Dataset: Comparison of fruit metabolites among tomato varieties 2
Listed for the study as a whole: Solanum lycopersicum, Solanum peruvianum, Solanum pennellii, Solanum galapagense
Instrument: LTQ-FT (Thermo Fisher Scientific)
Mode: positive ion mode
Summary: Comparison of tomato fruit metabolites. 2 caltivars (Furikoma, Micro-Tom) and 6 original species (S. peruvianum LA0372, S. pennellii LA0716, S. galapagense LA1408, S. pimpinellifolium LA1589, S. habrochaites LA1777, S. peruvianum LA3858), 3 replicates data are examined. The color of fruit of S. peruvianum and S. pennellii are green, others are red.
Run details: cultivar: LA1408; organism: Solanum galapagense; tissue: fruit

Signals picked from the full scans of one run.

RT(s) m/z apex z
2661 812.425 7.6e3 -
2663 411.252 2.2e4 -
2663 810.379 1.5e4 -
2663 811.402 1.1e4 -
2663 437.267 1.0e4 -
2663 235.185 6.1e3 -
2663 609.314 5.7e3 -
2665 619.532 1.8e4 -
2665 382.030 1.7e4 -
2665 731.508 1.6e4 -
2667 236.185 6.9e4 -
2669 1139.618 7.8e3 -
2669 772.565 5.8e3 -
2671 784.558 3.4e4 -
2671 249.206 1.8e4 -
2671 610.299 1.2e4 -
2671 728.508 4.4e3 -
2673 730.506 3.3e4 -
2673 470.358 1.1e4 -
2674 309.998 2.3e4 -
2674 540.604 1.4e4 -
2674 758.589 1.3e4 -
2674 611.277 6.6e3 -
2676 782.588 1.3e4 -
2676 1120.734 1.1e4 -
2678 833.524 9.2e3 -
2680 541.618 1.3e4 -
2680 944.644 1.2e4 -
2682 308.001 2.4e4 -
2682 609.240 7.4e3 -
2682 437.268 6.7e3 -
2684 325.322 1.5e4 -
2684 960.666 1.4e4 -
2684 702.510 1.4e4 -
2684 359.748 1.2e4 -
2686 284.295 1.2e4 -
2686 545.946 1.1e4 -
2686 812.422 8.7e3 -
2686 810.580 4.7e3 -
2688 730.542 6.6e3 -
